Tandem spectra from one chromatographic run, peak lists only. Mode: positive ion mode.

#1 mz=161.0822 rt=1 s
++++, 60-100%	120.056 / 161.082
+++, 25-60%	68.050 / 93.045 / 95.061
++, 5-25%	54.034 / 79.029 / 96.044 / 105.070 / 119.060 / 121.064 / 134.071
+, 0-5%	60.974 / 64.020 / 108.056

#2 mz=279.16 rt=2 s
++++, 60-100%	149.023
+, 0-5%	71.086 / 100.019 / 219.058

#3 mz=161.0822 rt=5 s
++++, 60-100%	93.045 / 120.056 / 161.082
+++, 25-60%	68.050 / 121.064
++, 5-25%	79.030 / 92.864 / 95.061 / 96.045 / 107.061 / 108.056 / 111.056 / 119.060 / 127.932 / 134.071
+, 0-5%	61.962 / 69.045

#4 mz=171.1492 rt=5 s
++++, 60-100%	72.045 / 89.072 / 171.150
++, 5-25%	83.086
+, 0-5%	111.913

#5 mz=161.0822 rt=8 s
++++, 60-100%	120.056 / 161.082
+++, 25-60%	68.050 / 93.045
++, 5-25%	54.035 / 79.030 / 92.050 / 94.053 / 95.061 / 96.045 / 107.061 / 119.060 / 119.086 / 121.064 / 134.071

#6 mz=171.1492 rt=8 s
++++, 60-100%	72.045 / 89.071 / 171.149
++, 5-25%	83.086
+, 0-5%	155.098

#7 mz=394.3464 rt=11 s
++++, 60-100%	394.347
++, 5-25%	54.001 / 98.903 / 212.052 / 218.083 / 263.717

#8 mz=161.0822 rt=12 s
++++, 60-100%	93.045 / 120.056 / 161.082
+++, 25-60%	68.050 / 96.045 / 121.064
++, 5-25%	54.035 / 69.045 / 79.030 / 92.050 / 95.061 / 111.056 / 119.061 / 134.071

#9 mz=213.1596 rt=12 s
++++, 60-100%	64.112 / 88.076
++, 5-25%	53.203 / 55.405 / 64.108 / 96.767 / 114.055

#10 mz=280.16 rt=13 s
++++, 60-100%	149.023
++, 5-25%	150.026
+, 0-5%	62.004 / 74.971 / 94.070

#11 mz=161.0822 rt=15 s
++++, 60-100%	93.045 / 120.056 / 161.082
+++, 25-60%	65.063 / 68.050 / 119.061 / 121.064
++, 5-25%	54.035 / 79.030 / 95.061 / 96.045 / 105.070 / 108.056 / 111.055 / 134.071
+, 0-5%	66.034 / 84.929 / 116.112

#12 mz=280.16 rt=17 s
++++, 60-100%	149.023
++, 5-25%	80.998 / 150.027

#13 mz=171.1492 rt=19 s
++++, 60-100%	72.045 / 89.071 / 171.149
++, 5-25%	83.086
+, 0-5%	53.045

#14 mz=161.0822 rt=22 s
++++, 60-100%	93.045 / 120.056 / 161.082
+++, 25-60%	68.050 / 96.045 / 121.064
++, 5-25%	54.035 / 69.045 / 79.030 / 92.050 / 95.061 / 105.045 / 107.061 / 108.057 / 111.056 / 119.061 / 134.072

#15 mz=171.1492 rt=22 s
++++, 60-100%	72.045 / 89.071 / 171.149
+++, 25-60%	83.086
+, 0-5%	50.002

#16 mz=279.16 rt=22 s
++++, 60-100%	149.023
++, 5-25%	65.064
+, 0-5%	144.054

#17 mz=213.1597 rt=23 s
++++, 60-100%	88.076
++, 5-25%	50.997 / 114.055 / 213.159

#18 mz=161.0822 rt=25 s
++++, 60-100%	93.045 / 120.056 / 161.082
+++, 25-60%	68.050 / 96.045 / 121.064 / 134.071
++, 5-25%	54.034 / 67.030 / 69.045 / 77.016 / 79.029 / 92.050 / 95.061 / 105.070 / 111.955 / 119.061
+, 0-5%	78.035 / 105.045 / 108.056

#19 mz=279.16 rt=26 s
++++, 60-100%	149.023
++, 5-25%	219.057
+, 0-5%	57.071

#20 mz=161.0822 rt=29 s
++++, 60-100%	93.045 / 120.056 / 161.082
+++, 25-60%	68.050 / 121.064
++, 5-25%	54.035 / 79.030 / 92.050 / 94.040 / 95.061 / 96.045 / 111.056 / 119.061 / 134.071
+, 0-5%	50.023 / 67.030 / 69.045

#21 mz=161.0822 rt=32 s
++++, 60-100%	120.056 / 161.083
+++, 25-60%	68.050 / 93.045 / 96.045 / 121.064
++, 5-25%	54.035 / 58.948 / 92.050 / 95.061 / 105.070 / 119.060 / 119.086 / 134.072

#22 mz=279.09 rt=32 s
++++, 60-100%	149.023
++, 5-25%	71.086 / 201.046 / 279.093
+, 0-5%	57.070 / 134.999

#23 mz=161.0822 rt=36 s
++++, 60-100%	93.045 / 120.056 / 161.082
+++, 25-60%	68.050 / 121.064
++, 5-25%	54.035 / 92.050 / 95.061 / 96.045 / 108.056 / 119.060 / 119.085 / 134.072 / 136.051
+, 0-5%	58.043 / 79.030 / 89.030 / 105.044 / 111.056

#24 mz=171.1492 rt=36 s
++++, 60-100%	72.045 / 89.071 / 171.149
+++, 25-60%	83.086
++, 5-25%	55.055

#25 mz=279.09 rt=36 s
++++, 60-100%	149.023
+++, 25-60%	279.093
++, 5-25%	219.056
+, 0-5%	71.086 / 90.864

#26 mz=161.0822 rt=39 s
++++, 60-100%	93.045 / 120.056 / 161.082
+++, 25-60%	68.050 / 96.045 / 119.061 / 121.064
++, 5-25%	54.035 / 67.030 / 79.030 / 92.050 / 95.061 / 105.045 / 108.056 / 134.071 / 136.051
+, 0-5%	52.003 / 61.062 / 63.960 / 111.056 / 128.045 / 148.061

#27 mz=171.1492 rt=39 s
++++, 60-100%	72.045 / 89.071 / 171.149
++, 5-25%	83.086

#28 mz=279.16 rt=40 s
++++, 60-100%	149.023
+, 0-5%	150.027 / 219.057 / 224.134

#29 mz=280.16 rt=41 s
++++, 60-100%	149.023
++, 5-25%	150.027
+, 0-5%	108.137 / 110.003

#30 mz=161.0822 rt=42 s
++++, 60-100%	93.045 / 120.056 / 161.082
+++, 25-60%	64.983 / 68.050 / 121.063
++, 5-25%	54.034 / 64.986 / 69.045 / 79.030 / 80.050 / 95.061 / 96.045 / 111.055 / 119.060 / 134.072
+, 0-5%	96.035

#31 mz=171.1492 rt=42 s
++++, 60-100%	72.045 / 89.071 / 171.149
+++, 25-60%	83.086
++, 5-25%	148.176

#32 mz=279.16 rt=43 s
++++, 60-100%	149.023
++, 5-25%	65.425 / 219.057
+, 0-5%	50.152 / 59.301

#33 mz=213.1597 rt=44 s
++++, 60-100%	88.076
++, 5-25%	56.077 / 58.173 / 65.814 / 65.817 / 96.768 / 113.525 / 192.366
+, 0-5%	55.679 / 74.506

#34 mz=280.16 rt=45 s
++++, 60-100%	149.023
++, 5-25%	54.032 / 66.884 / 71.086 / 105.028 / 150.027
+, 0-5%	58.046 / 76.994

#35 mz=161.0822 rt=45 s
++++, 60-100%	120.056 / 161.082
+++, 25-60%	68.050 / 93.045 / 121.064
++, 5-25%	54.034 / 67.030 / 69.045 / 79.029 / 95.061 / 96.045 / 111.055 / 119.061 / 134.072
+, 0-5%	80.050 / 105.045 / 107.061

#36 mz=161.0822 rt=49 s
++++, 60-100%	120.056 / 161.082
+++, 25-60%	68.050 / 93.045 / 121.064
++, 5-25%	54.035 / 67.030 / 69.045 / 79.030 / 92.050 / 95.061 / 96.045 / 107.061 / 108.056 / 111.056 / 119.061 / 134.071
+, 0-5%	66.034 / 80.037 / 80.050 / 94.040 / 94.053 / 105.045 / 105.070 / 119.086 / 133.064 / 135.066 / 136.051

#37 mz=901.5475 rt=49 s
++++, 60-100%	545.219
+++, 25-60%	499.213 / 573.213
++, 5-25%	517.224 / 518.228 / 527.208 / 529.223 / 535.235 / 546.222 / 555.203 / 563.226 / 574.216 / 605.239
+, 0-5%	69.071 / 471.219 / 473.189 / 500.214 / 501.234 / 530.226 / 561.211 / 562.217

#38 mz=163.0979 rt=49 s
++++, 60-100%	54.035 / 81.045 / 122.072 / 163.098
+++, 25-60%	136.087
++, 5-25%	95.061 / 113.964 / 121.064 / 121.076 / 123.080 / 140.082
+, 0-5%	82.053 / 97.076 / 120.056 / 146.071

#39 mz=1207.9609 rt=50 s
++++, 60-100%	207.099
++, 5-25%	208.102 / 615.475 / 616.478

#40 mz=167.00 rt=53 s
++++, 60-100%	134.920 / 157.011
+++, 25-60%	61.011 / 79.022 / 142.967
++, 5-25%	62.019 / 62.991 / 71.930 / 72.938 / 78.014 / 88.953 / 90.948 / 102.948 / 114.986 / 115.964 / 115.984 / 116.909 / 117.960 / 123.991 / 124.990 / 134.956 / 139.000 / 141.016 / 143.967 / 150.951 / 152.930
+, 0-5%	89.940 / 120.081

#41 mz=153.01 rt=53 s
++++, 60-100%	109.011 / 123.008
+++, 25-60%	79.022 / 101.014 / 111.969 / 130.966 / 148.977
++, 5-25%	61.011 / 63.007 / 70.942 / 71.930 / 72.938 / 88.953 / 90.948 / 110.019 / 114.003 / 118.016 / 122.942 / 125.060 / 129.979 / 134.956 / 137.927 / 139.001 / 141.016 / 150.951
+, 0-5%	62.015 / 111.044 / 132.014

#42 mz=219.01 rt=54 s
++++, 60-100%	157.011 / 159.006
+++, 25-60%	61.011 / 134.956 / 150.951 / 192.962
++, 5-25%	152.967 / 158.014 / 168.961 / 174.951 / 178.946 / 196.957 / 200.999 / 219.010
+, 0-5%	140.996 / 158.954

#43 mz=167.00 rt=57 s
++++, 60-100%	134.920 / 157.011
+++, 25-60%	61.011 / 79.022 / 142.967
++, 5-25%	62.991 / 71.930 / 72.938 / 78.014 / 88.953 / 90.948 / 114.986 / 116.909 / 120.081 / 139.000 / 141.016 / 143.967 / 149.023 / 150.951 / 152.930
+, 0-5%	62.019 / 89.940 / 102.948 / 107.086 / 115.984 / 123.992 / 124.991 / 134.956

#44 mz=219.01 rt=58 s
++++, 60-100%	159.007
+++, 25-60%	157.011 / 192.962
++, 5-25%	61.011 / 134.956 / 150.951 / 152.967 / 158.014 / 201.000 / 219.011
+, 0-5%	79.022 / 140.996

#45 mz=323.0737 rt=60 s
++++, 60-100%	185.042
+++, 25-60%	228.928 / 246.939 / 263.942
++, 5-25%	79.022 / 141.935 / 161.021 / 230.908 / 244.973 / 245.930 / 323.074
+, 0-5%	59.060

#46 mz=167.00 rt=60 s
++++, 60-100%	157.011
+++, 25-60%	61.011 / 79.022 / 134.920 / 142.967
++, 5-25%	71.930 / 72.938 / 78.014 / 88.953 / 90.948 / 116.909 / 120.081 / 123.044 / 139.000 / 141.016 / 143.967 / 149.023 / 152.047 / 152.930
+, 0-5%	62.990 / 64.957 / 93.070 / 102.948 / 107.086 / 114.986 / 123.005 / 124.052 / 150.951

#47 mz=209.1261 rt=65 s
++++, 60-100%	203.938 / 209.126
+++, 25-60%	185.928
++, 5-25%	61.011 / 81.070 / 134.919 / 145.068 / 149.060 / 167.916 / 167.954 / 184.969 / 185.964 / 186.927
+, 0-5%	62.019 / 79.022 / 107.086 / 152.930

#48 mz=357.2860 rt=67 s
++++, 60-100%	114.092 / 227.175
+++, 25-60%	131.118 / 244.202 / 340.259 / 357.286
++, 5-25%	96.081 / 113.108 / 209.165 / 226.190 / 322.248 / 339.276
+, 0-5%	69.070 / 228.180 / 341.263

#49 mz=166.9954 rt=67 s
++++, 60-100%	157.011
+++, 25-60%	79.022 / 134.920 / 142.967
++, 5-25%	61.011 / 71.930 / 78.014 / 88.953 / 90.948 / 116.909 / 139.000 / 141.016 / 143.967 / 149.023 / 152.930 / 166.995
+, 0-5%	72.938 / 79.055 / 97.008 / 102.948 / 107.086 / 120.081 / 121.101 / 123.006 / 149.096 / 150.951

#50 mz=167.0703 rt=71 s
++++, 60-100%	167.070
+++, 25-60%	157.011
++, 5-25%	61.011 / 79.022 / 123.044 / 134.920 / 139.000 / 141.016 / 142.967 / 152.930
+, 0-5%	63.950 / 71.930 / 72.938 / 78.014 / 78.047 / 79.055 / 88.953 / 90.948 / 106.042 / 107.049 / 116.909 / 121.029 / 123.006 / 124.052 / 143.967 / 149.024 / 149.060 / 152.047

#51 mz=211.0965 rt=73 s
++++, 60-100%	137.060 / 167.070
++, 5-25%	64.078 / 138.063 / 147.044 / 149.060 / 151.075 / 168.074 / 181.086 / 187.916 / 205.927
+, 0-5%	121.065 / 133.065 / 179.071

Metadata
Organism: Euphorbiaceae
Acquired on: Q-Exactive Plus
Preparation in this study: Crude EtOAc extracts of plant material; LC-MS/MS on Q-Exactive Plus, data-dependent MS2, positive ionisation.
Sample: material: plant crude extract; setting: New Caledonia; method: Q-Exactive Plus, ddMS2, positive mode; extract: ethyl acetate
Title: New Caledonian Euphorbiaceae part2
